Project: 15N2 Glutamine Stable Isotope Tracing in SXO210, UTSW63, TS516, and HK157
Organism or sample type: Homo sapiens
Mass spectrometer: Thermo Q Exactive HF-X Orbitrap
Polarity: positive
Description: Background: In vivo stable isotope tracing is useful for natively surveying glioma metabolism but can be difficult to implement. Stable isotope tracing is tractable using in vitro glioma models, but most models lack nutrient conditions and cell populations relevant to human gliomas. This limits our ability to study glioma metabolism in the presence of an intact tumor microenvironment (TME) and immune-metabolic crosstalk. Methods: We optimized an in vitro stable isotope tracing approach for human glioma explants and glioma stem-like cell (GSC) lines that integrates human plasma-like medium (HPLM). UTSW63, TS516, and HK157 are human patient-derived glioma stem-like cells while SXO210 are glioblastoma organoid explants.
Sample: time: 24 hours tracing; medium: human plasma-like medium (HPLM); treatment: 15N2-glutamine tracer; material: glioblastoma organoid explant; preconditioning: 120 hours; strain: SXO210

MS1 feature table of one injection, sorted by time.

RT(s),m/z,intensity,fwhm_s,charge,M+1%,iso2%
736,365.205,5.4e4,12,-,-,-
736,162.906,4.7e4,14,-,-,-
736,212.105,4.5e4,23,-,-,-
736,120.065,4.2e4,9,-,-,-
736,332.047,4.0e4,16,-,-,-
736,370.981,3.9e4,9,-,-,-
736,387.149,3.4e4,16,-,-,-
737,147.112,5.5e5,13,1,7,-
737,123.084,5.4e5,12,-,-,-
737,124.087,4.1e5,12,-,-,-
737,119.089,3.1e5,19,-,-,-
737,84.081,2.2e5,12,-,-,-
737,212.037,9.3e4,9,-,-,-
737,212.118,3.4e4,19,-,-,-
738,212.101,1.8e5,10,-,-,-
738,257.148,4.9e4,13,-,-,-
738,122.088,4.8e4,7,-,-,-
738,95.043,3.5e4,16,-,-,-
738,153.064,3.5e4,15,-,-,-
740,114.066,4.1e5,5,-,-,-
740,212.097,2.1e5,7,-,-,-
740,104.107,9.5e4,7,-,-,-
740,290.267,9.4e4,5,-,-,-
740,315.079,9.3e4,12,-,-,-
740,127.050,8.3e4,8,-,-,-
740,162.112,7.7e4,6,-,-,-
740,168.068,6.8e4,6,-,-,-
740,154.044,6.6e4,7,-,-,-
740,74.061,6.6e4,10,-,-,-
740,372.102,6.0e4,12,-,-,-
740,159.076,5.5e4,7,-,-,-
740,160.096,5.3e4,9,-,-,-
740,448.118,5.3e4,15,-,-,-
740,204.122,4.8e4,6,-,-,-
740,318.299,4.6e4,14,-,-,-
740,322.910,4.4e4,6,-,-,-
740,476.304,4.3e4,8,-,-,-
740,145.007,4.2e4,7,-,-,-
740,194.081,4.2e4,14,-,-,-
740,188.128,4.0e4,19,-,-,-
740,206.128,3.7e4,12,-,-,-
740,162.075,3.5e4,10,-,-,-
740,196.169,3.4e4,14,-,-,-
740,71.060,3.3e4,8,-,-,-
740,328.210,3.3e4,9,-,-,-
740,240.884,3.2e4,23,-,-,-
740,86.071,3.2e4,23,-,-,-
743,76.039,3.0e5,12,-,-,-
746,131.118,3.5e4,9,-,-,-
749,111.055,2.8e5,7,-,-,-
749,190.049,9.1e4,5,-,-,-
749,212.082,5.8e4,7,-,-,-
749,207.123,5.4e4,6,-,-,-
749,200.128,4.8e4,7,-,-,-
749,208.117,4.4e4,22,-,-,-
749,347.333,4.2e4,8,-,-,-
749,123.078,3.8e4,23,-,-,-
749,144.102,3.6e4,9,-,-,-
749,138.066,3.6e4,12,-,-,-
749,155.106,3.4e4,10,-,-,-
750,124.087,6.1e5,8,-,-,-
750,130.086,2.9e5,7,-,-,-
750,167.033,1.3e5,22,-,-,-
750,162.034,1.1e5,9,-,-,-
750,225.207,9.8e4,8,-,-,-
750,97.076,7.9e4,6,-,-,-
750,304.898,4.4e4,12,-,-,-
750,334.960,3.7e4,7,-,-,-
750,166.086,3.6e4,14,-,-,-
751,212.100,2.1e5,9,-,-,-
751,136.021,1.5e5,12,-,-,-
751,212.088,7.7e4,24,-,-,-
751,465.141,7.3e4,21,-,-,-
751,284.221,4.9e4,6,-,-,-
751,206.991,4.5e4,9,-,-,-
751,200.862,3.5e4,6,-,-,-
751,190.071,3.4e4,10,-,-,-
751,165.066,3.3e4,12,-,-,-
751,227.182,3.3e4,14,-,-,-
752,430.086,1.5e5,20,-,-,-
752,70.065,6.9e4,22,-,-,-
752,262.110,6.4e4,7,-,-,-
752,313.113,5.1e4,22,-,-,-
752,370.121,4.5e4,28,-,-,-
752,260.906,3.3e4,14,-,-,-
753,242.945,5.1e4,13,-,-,-
753,75.100,4.8e4,12,-,-,-
753,466.139,4.6e4,13,-,-,-
753,151.096,3.5e4,29,-,-,-
753,115.094,3.2e4,23,-,-,-
754,195.122,6.3e4,7,-,-,-
754,391.910,4.7e4,19,-,-,-
754,300.468,4.3e4,49,-,-,-
754,213.094,4.2e4,22,-,-,-
754,165.113,4.1e4,12,-,-,-
754,355.010,4.1e4,21,-,-,-
754,476.304,4.0e4,23,-,-,-
754,182.031,3.8e4,20,-,-,-
754,127.072,3.5e4,14,-,-,-
754,454.813,3.5e4,14,-,-,-
